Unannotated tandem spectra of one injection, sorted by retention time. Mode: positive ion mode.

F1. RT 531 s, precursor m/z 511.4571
tall: 230.1026
medium: 453.2464, 493.2698
short: 340.3337, 435.4509, 451.2557, 494.3351

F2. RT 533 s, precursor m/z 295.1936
tall: 263.3053, 277.2213, 278.3111
medium: 171.1491, 224.2280, 235.1721, 241.1522, 245.2839, 259.3032, 267.3262
short: 108.9953, 143.1869, 151.1728, 152.1868, 157.0970, 169.1481, 170.1556, 189.2421, 192.1190, 194.1845, 197.2006, 210.2473, 213.1351, 220.1939, 221.2555, 225.2518, 237.1685, 253.1647

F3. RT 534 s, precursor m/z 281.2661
tall: 245.2369, 246.2538, 263.2511, 264.2144
short: 114.1399, 121.0979, 123.1080, 128.1066, 135.1086, 142.0919, 148.9462, 151.1912, 163.1953, 165.2090, 170.1725, 180.1581, 184.2310, 189.2374, 198.1897, 210.2482, 221.2420, 262.2513

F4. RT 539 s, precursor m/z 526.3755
tall: 184.1653, 507.4268
medium: 185.0937, 508.2109

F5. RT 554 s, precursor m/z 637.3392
tall: 353.1878, 581.2844, 637.3418
medium: 165.0312, 241.0626, 297.1252, 525.1558, 525.2231, 581.2061
short: 229.0990, 393.0866

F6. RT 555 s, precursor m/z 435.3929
tall: 154.2025, 171.1943, 418.4010
medium: 417.7487
short: 400.3839

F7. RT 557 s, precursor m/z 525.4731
tall: 167.9797, 465.2348
short: 184.0737, 185.9902, 483.2448

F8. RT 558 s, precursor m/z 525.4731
tall: 436.3800, 465.2126
medium: 435.3979
short: 167.9652, 494.4038, 507.4520, 508.4204

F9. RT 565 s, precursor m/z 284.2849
tall: 248.2745, 266.2948
short: 164.2127, 171.2219, 199.2358, 213.2644, 267.2031

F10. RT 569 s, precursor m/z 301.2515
tall: 301.2524
short: 161.1184, 170.1238

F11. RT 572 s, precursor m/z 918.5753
tall: 637.3049, 638.3080
medium: 247.2422, 265.2520, 282.2790, 393.0866, 525.1793, 581.2426
short: 97.1007, 114.0911, 135.1166, 149.1324, 283.2825, 337.0229, 469.1164, 526.1848, 582.2467

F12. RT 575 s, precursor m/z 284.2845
tall: 248.2865, 266.2765
short: 128.1629, 142.1813, 178.1783, 192.2373, 199.2378, 213.2411, 227.2340, 267.2652

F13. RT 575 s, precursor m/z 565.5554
tall: 282.2784, 283.2749, 284.2685
short: 248.2798, 266.2777, 509.2219, 548.4766

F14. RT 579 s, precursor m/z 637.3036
tall: 356.1856, 581.2176
medium: 393.0393, 525.1516
short: 337.0622, 469.0925

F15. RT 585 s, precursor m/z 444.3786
tall: 123.0961, 128.9536, 141.1087, 171.8961, 176.8975, 243.0559, 271.0203, 272.8076, 300.1459, 325.3320, 327.8654, 356.2214

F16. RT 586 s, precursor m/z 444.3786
tall: 305.3318, 325.3749, 326.3822, 384.2944, 386.1452, 426.3854, 427.4222
medium: 114.0115, 165.1015, 185.2081, 216.1634, 220.2070, 276.8680, 288.2990, 298.1833, 300.2931, 301.0953, 302.2722, 304.2849, 328.2775, 341.2336, 358.7665, 359.7467, 360.3932, 362.0534, 363.0737, 370.7994, 381.2844, 382.0821, 383.0441, 385.1230, 387.0113, 399.9529, 408.2325, 409.3224, 418.2953

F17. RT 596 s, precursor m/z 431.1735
tall: 160.9930, 224.9590, 318.9816, 375.0822
medium: 179.0209, 242.9900, 279.0491, 311.1665, 320.8922, 335.1679, 413.2019
short: 128.9875, 159.1171, 215.1376, 255.0547, 271.2231, 281.1581, 301.1159, 343.1400, 357.0685, 370.9655

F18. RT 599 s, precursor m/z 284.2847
tall: 248.2350, 266.2615
medium: 249.2417, 267.2251
short: 97.1169, 150.1376, 164.1488, 178.2245, 185.1748, 192.2352, 213.2624, 227.2353, 247.2608

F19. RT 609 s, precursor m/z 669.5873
tall: 298.2137, 354.2692, 611.4734
medium: 172.1840, 230.2203, 256.1076, 263.2871, 280.2545, 296.1895, 316.2789, 332.2695, 355.3617, 372.3530, 455.3683, 469.4280, 610.1675
short: 155.1284, 231.1807, 242.2646, 245.2808, 281.2943, 297.1085, 426.4545, 582.5043, 584.1104, 585.0681, 609.2598, 613.4292, 633.3084, 651.3781, 652.4271

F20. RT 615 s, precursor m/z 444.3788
tall: 325.3776, 358.8376, 384.1976, 385.8381, 386.8909, 388.2452, 425.4411, 426.2750, 427.3448
medium: 188.1920, 216.1052, 218.2545, 230.1559, 293.3102, 300.1969, 301.2013, 305.2537, 311.3318, 322.2203, 337.3973, 338.8354, 344.2154, 346.6772, 359.8051, 362.3230, 363.1396, 366.0080, 370.7654, 380.8855, 383.0973, 400.3905, 405.1310, 408.1471, 409.2331, 412.5047, 435.3405

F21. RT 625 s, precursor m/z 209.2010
tall: 149.0186, 167.1222, 191.0607
short: 166.1904

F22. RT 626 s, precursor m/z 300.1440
tall: 282.2347, 283.0609
medium: 125.0847, 179.1942, 187.1765, 215.0081, 226.2104, 227.9577, 232.1996, 237.0495, 240.1453, 240.9437, 241.9374, 244.2569, 258.1175, 264.2572, 265.0972, 271.2597, 272.2925, 276.9646
short: 140.8890, 141.9209, 143.1689, 155.0354, 199.1600, 205.2546, 216.1776, 254.2513, 266.3252, 286.0834

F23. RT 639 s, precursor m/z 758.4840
tall: 184.0732
medium: 128.9527, 149.0457, 164.9205, 219.1741, 220.1757, 221.0839, 281.0509, 322.1321, 341.0161, 415.0373, 505.2352, 637.0076, 748.0833
short: 103.0001, 274.9851

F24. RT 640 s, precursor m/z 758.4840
tall: 184.1832, 281.0220, 429.0817, 477.2276, 503.0972, 505.1528, 673.2437, 674.0632, 675.3090, 698.4410, 699.6205, 700.7110, 722.2979, 733.9128, 739.5876, 740.4068, 741.3613
medium: 219.1824, 282.1033, 520.3011, 539.2759, 569.2416, 615.6369, 617.4576, 621.7128, 637.4411, 639.5891, 643.4040, 672.3683, 676.5920, 677.3875, 695.3978, 697.5554, 714.4777, 715.7537, 727.4400

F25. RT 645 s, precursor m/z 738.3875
tall: 302.1111, 520.2770, 548.2515
medium: 128.9538, 134.8653, 150.8338, 164.9215, 187.8191, 198.2438, 219.1736, 229.0986, 244.8783, 252.7587, 320.3852, 358.2787, 368.1234, 370.1681, 464.9142, 568.9257, 617.3804, 698.4514, 710.2453, 731.1679

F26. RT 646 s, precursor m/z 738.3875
tall: 520.3049, 548.1755, 652.7925, 680.2568, 719.6694, 720.6306, 721.5227
medium: 285.3120, 302.1399, 439.4276, 521.2034, 528.8346, 549.2800, 614.6168, 617.4507, 618.5075, 620.2455, 638.2839, 639.7452, 640.4992, 653.5145, 655.6556, 656.3398, 657.0885, 674.9253, 677.2916, 678.0364, 678.8413, 679.6255, 681.2303, 693.7789, 694.8121, 701.3049, 702.1207, 703.0251, 703.7208

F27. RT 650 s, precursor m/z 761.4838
tall: 219.1497
medium: 203.1214, 632.2739, 688.3384, 744.3518
short: 520.0667, 576.2221, 743.1835

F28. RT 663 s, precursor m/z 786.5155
tall: 350.0695, 433.3179, 568.2729, 701.1326
medium: 473.3658, 477.4147, 501.4339, 502.1212, 629.7538, 644.2851, 701.9232, 710.7746, 726.7639, 727.7554, 728.3779, 729.0513, 730.3453, 750.2587, 768.4432, 769.4981
short: 184.0807, 194.0535, 219.0205, 304.3453, 311.3318, 329.2419, 398.3735, 416.3541, 457.4478, 474.4763, 512.2190, 520.0245, 622.3346, 658.5828, 737.1034, 742.9724

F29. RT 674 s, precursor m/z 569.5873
tall: 284.2882, 285.2788, 286.3091

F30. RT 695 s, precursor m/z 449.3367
tall: 364.2457, 389.0547, 393.1574, 431.3645
medium: 141.1882, 142.1137, 143.0976, 183.0628, 185.1396, 243.1333, 285.2560, 289.2660, 290.1966, 291.1227, 319.1753, 364.9265, 367.0808, 375.3310, 387.0515, 389.9732, 390.8768, 391.7342, 403.9870, 404.8530, 406.2042, 407.8511, 411.1392, 413.3704, 414.2343, 417.2129, 432.3582
short: 129.0252, 171.2066, 323.3065, 350.7773, 433.3603

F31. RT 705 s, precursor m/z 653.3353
tall: 353.1875, 447.1689, 597.2737, 653.3356
medium: 117.0098, 189.0309, 241.0623, 245.0937, 297.1249, 311.1407, 323.1768, 361.0948, 367.2035, 383.1976, 391.1064, 401.2086, 417.1586, 541.2108
short: 128.9539, 147.0207, 159.0208, 165.0309, 211.0519, 215.0822, 255.0770, 259.0119, 267.1141, 281.1302, 283.1096, 335.0429, 337.1920, 369.1813

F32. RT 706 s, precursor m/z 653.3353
tall: 447.1498, 597.3033
medium: 339.1561, 391.1049, 541.3090
short: 283.0821, 353.1545, 369.2966, 383.2806, 401.2975, 447.8048, 595.5584, 621.3770, 623.3589, 635.4908, 636.5124

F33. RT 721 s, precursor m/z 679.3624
tall: 498.1579, 661.5092, 662.5359
medium: 155.0107, 184.0976, 235.2751, 314.3797, 442.2000, 507.2661, 537.2845, 560.6932, 593.7071, 615.2005, 619.6044, 623.0865, 635.0302, 650.6177, 651.8844, 671.0619
short: 285.8622, 545.3989

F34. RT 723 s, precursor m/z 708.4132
tall: 621.4721, 622.3007
medium: 326.1230, 437.4161, 623.6057, 648.5042, 663.5475, 690.3348, 691.4923
short: 183.9997, 286.0382, 334.7773, 564.9743, 574.7852, 584.5394, 589.0672, 613.4683, 636.3942, 637.2992, 643.2826, 646.2137, 650.3055, 666.1275, 668.9758, 680.5522

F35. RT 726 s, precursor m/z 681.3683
tall: 621.2447, 622.3431
medium: 262.3005, 500.5195, 501.5884, 518.4561, 624.6937, 625.4077, 636.3884, 639.2621, 663.5634
short: 373.3031, 475.2570, 575.2107, 623.5689, 635.4767, 664.5652, 670.1940

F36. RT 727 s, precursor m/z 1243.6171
tall: 621.2560, 622.2886, 623.2658
short: 434.1193, 509.2994, 565.1928, 1186.1261

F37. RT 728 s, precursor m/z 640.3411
tall: 623.4233
medium: 387.4024, 433.1925, 434.2063, 584.2531, 622.4594
short: 330.2784, 341.2823, 388.3099, 528.1407, 554.7316, 580.3713, 582.3477, 612.8418

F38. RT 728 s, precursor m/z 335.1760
tall: 243.1760, 271.2086, 279.1061, 335.1801
medium: 213.1935, 215.1174, 223.0110, 277.1466, 281.0643
short: 193.0772, 205.0865, 283.1505, 305.1904

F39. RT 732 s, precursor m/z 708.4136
tall: 621.3528, 622.4812
medium: 448.1680, 609.3066, 623.6190, 625.6781, 647.6018, 668.3864, 672.3716, 678.3576, 680.3819, 690.8727
short: 334.2471, 426.4086, 501.2554, 545.5375, 562.9817, 565.3429, 633.7381, 645.5240, 648.5657, 650.0095, 651.2261, 652.5281, 664.8352, 666.2849, 685.6744, 691.6261

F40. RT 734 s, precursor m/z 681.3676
tall: 262.2586, 500.5086, 501.5244, 595.8704, 599.1418, 621.4799, 622.3460, 623.4210, 663.3013, 664.4656
medium: 184.2156, 397.4301, 413.3415, 487.9849, 503.7009, 516.7305, 518.4661, 519.5839, 536.6489, 538.3800, 541.1433, 563.2791, 565.0148, 591.2505, 593.0484, 607.3250, 618.3627, 620.5400, 624.3125, 634.4606, 637.1718, 644.3036, 645.1472, 651.6677, 668.3277, 673.0720

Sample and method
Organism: Homo sapiens
Sample: extract: modified Folch chloroform/methanol; method: LC-MS positive mode, Orbitrap Velos, CSH column; material: plasma
Project: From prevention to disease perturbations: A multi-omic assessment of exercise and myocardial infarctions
